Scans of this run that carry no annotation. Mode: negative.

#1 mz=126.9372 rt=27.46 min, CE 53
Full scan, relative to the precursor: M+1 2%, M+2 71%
54.3014 = 30
62.2996 = 36
62.5663 = 36
64.7742 = 41
67.5181 = 36
71.4714 = 35
82.9467 = 100
83.6377 = 42

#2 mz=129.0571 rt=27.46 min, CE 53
67.1419 = 48
84.9438 = 100
86.6093 = 58
91.9701 = 46

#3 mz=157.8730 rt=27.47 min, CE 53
57.9755 = 100
75.9015 = 21
99.9167 = 21
157.8730 = 40

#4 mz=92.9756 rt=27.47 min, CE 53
52.7888 = 74
54.2273 = 70
65.0146 = 98
65.3833 = 79
82.5437 = 89
83.3399 = 100

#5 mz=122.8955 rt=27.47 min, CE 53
71.6218 = 100
82.0413 = 80
110.1972 = 90

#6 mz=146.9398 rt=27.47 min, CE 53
61.9882 = 100
75.9242 = 3
89.0251 = 8
111.8466 = 4

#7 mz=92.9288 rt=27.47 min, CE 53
58.4624 = 79
61.3756 = 63
63.5678 = 63
65.0144 = 100
69.2609 = 67
70.9146 = 58
84.8067 = 63
86.4952 = 62
89.1650 = 69

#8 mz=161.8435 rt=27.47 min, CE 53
139.9585 = 59
143.8660 = 100
155.0025 = 53
155.0190 = 56

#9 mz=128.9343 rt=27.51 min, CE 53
54.3304 = 87
58.6457 = 93
67.2098 = 86
84.9439 = 100
86.0467 = 89
114.1457 = 98

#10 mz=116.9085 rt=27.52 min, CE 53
73.0297 = 23
85.8808 = 15
99.9268 = 100

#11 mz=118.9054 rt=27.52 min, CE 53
84.3142 = 96
88.0252 = 90
113.2739 = 100

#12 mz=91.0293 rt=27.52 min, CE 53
91.0296 = 100

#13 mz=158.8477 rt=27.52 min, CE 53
50.4256 = 34
60.8652 = 38
70.5433 = 33
105.9102 = 40
149.2241 = 40
158.8478 = 100

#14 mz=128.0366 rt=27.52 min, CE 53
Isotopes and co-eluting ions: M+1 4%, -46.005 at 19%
53.6765 = 92
56.5669 = 91
60.5931 = 90
60.6042 = 100

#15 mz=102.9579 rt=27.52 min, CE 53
59.0136 = 100
70.2972 = 84
85.4792 = 81
91.9757 = 82

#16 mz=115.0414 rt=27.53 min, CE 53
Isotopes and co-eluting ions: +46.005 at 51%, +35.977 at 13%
55.6403 = 80
68.6901 = 100
101.4081 = 92

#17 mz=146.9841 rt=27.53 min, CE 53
51.8232 = 3
59.4109 = 3
61.9883 = 100
66.6632 = 3
82.5157 = 3
82.5535 = 3
89.0254 = 3
124.6123 = 3

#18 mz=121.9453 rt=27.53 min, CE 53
61.9882 = 100
68.9737 = 21
84.0510 = 26

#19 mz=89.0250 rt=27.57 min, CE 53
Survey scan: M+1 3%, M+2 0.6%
71.0139 = 4
87.0094 = 2
89.0251 = 100

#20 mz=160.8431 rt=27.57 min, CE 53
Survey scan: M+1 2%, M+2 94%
51.7914 = 3
54.6207 = 3
55.5537 = 3
69.0432 = 3
88.1969 = 3
90.6626 = 3
91.5224 = 4
91.9736 = 4
107.6344 = 3
108.2590 = 3
160.8433 = 100

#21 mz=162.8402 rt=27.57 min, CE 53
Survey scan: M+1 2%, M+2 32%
51.7997 = 3
65.4094 = 3
72.6048 = 3
76.0974 = 3
121.7341 = 3
124.7189 = 3
162.8401 = 100

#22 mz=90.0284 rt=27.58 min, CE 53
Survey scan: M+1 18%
50.8486 = 7
57.9592 = 8
60.3784 = 8
62.7829 = 8
87.0071 = 10
90.0284 = 100

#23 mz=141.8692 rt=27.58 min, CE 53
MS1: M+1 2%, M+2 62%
76.0503 = 55
90.9824 = 64
95.0063 = 55
141.8700 = 100

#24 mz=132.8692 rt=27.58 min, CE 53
80.0726 = 15
87.0757 = 12
125.0271 = 12
132.8693 = 100

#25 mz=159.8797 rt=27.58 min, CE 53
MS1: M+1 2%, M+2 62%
51.7269 = 31
68.1475 = 36
106.7302 = 39
141.8689 = 100
146.3480 = 36
146.8060 = 38
159.8802 = 98

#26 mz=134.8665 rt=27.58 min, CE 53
58.1286 = 15
58.5750 = 17
67.8482 = 15
91.8339 = 17
118.5458 = 16
134.8665 = 100

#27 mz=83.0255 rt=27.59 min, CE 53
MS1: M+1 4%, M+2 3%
72.9566 = 36
83.0258 = 100

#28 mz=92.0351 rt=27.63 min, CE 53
72.1465 = 6
92.0353 = 100

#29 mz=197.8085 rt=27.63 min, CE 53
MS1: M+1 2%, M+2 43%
52.9514 = 11
61.9882 = 16
63.9624 = 12
71.9847 = 11
91.9760 = 23
160.8434 = 46
162.8403 = 100
162.8517 = 17
197.8086 = 40

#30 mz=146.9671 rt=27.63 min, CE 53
61.9883 = 100
83.9321 = 5
134.1336 = 5
134.9338 = 5

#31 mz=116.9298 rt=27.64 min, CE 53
58.0939 = 15
73.0296 = 21
79.6940 = 15
99.9267 = 100
116.9299 = 49

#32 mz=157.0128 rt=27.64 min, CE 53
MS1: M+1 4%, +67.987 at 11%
75.8845 = 25
89.0252 = 100
108.0713 = 27
147.8594 = 28

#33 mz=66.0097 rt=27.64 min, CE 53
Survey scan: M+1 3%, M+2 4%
64.7076 = 6
66.0098 = 100

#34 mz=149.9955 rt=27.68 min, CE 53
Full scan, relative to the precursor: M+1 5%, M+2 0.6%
86.0884 = 40
91.9754 = 50
106.0060 = 80
149.9955 = 100

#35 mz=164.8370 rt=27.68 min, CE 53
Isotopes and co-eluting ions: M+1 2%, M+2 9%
76.0413 = 12
90.8864 = 10
158.8143 = 11
164.8369 = 100

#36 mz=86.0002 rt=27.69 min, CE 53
50.2009 = 29
52.5524 = 26
55.8412 = 33
60.1776 = 29
64.6715 = 29
68.6240 = 30
68.6735 = 30
86.0000 = 100

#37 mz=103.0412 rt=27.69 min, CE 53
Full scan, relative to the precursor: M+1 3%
55.7119 = 79
59.0137 = 100

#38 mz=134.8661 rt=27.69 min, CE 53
69.0303 = 15
91.9740 = 19
116.9527 = 16
134.8671 = 100

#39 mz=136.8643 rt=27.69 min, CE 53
53.0471 = 48
83.9250 = 56
83.9643 = 47
91.9745 = 58
136.8639 = 100

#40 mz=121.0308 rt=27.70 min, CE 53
51.4143 = 17
59.1102 = 19
94.4622 = 22
107.2083 = 20
116.8182 = 24
121.0309 = 100

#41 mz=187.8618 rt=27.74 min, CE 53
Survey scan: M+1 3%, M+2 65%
61.9882 = 100
141.8694 = 92
159.8801 = 57
166.8492 = 4
187.8621 = 10

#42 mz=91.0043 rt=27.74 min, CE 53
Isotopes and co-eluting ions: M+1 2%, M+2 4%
75.6605 = 100

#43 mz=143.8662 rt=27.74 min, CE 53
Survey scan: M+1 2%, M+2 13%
52.0615 = 57
52.9002 = 54
91.9768 = 72
133.0555 = 67
143.8665 = 100

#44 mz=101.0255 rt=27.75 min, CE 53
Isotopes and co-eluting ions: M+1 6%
55.2442 = 99
56.4964 = 77
60.5796 = 92
84.0402 = 100

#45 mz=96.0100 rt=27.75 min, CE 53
50.0033 = 70
51.2700 = 35
57.7942 = 39
58.3830 = 35
59.6938 = 36
61.4310 = 39
65.6205 = 38
67.7775 = 44
68.0142 = 100
73.1136 = 46
76.6752 = 43
91.9759 = 43

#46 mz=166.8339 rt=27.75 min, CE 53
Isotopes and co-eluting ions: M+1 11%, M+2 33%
51.7138 = 74
71.6118 = 76
75.8131 = 81
82.9898 = 73
142.5479 = 100

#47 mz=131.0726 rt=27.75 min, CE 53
78.8803 = 74
114.6702 = 73
125.4234 = 76
131.0724 = 100

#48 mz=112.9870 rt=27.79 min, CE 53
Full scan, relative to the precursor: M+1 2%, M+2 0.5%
68.9958 = 100
69.0718 = 7
71.1020 = 6
77.8872 = 6
83.0572 = 6
110.9801 = 7

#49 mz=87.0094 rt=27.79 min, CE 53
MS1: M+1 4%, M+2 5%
75.2473 = 30
87.0095 = 100

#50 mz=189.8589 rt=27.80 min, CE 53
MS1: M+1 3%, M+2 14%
53.0282 = 5
61.9882 = 100
81.9078 = 6
143.8661 = 85
145.9773 = 7
161.8766 = 45
189.8589 = 18

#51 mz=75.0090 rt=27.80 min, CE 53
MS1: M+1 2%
65.4604 = 15
75.0090 = 100

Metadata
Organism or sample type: Rattus norvegicus
Acquired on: Thermo Q Exactive Orbitrap
Preparation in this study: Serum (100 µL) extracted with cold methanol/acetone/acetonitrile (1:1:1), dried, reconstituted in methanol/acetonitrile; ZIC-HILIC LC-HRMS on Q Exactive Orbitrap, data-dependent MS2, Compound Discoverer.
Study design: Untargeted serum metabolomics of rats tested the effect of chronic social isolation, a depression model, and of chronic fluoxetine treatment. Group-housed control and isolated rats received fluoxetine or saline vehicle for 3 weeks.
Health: control (group housed)
Dose: 15 mg/kg/day
Material: serum
Treatment: fluoxetine
Time: 3 weeks treatment
Project: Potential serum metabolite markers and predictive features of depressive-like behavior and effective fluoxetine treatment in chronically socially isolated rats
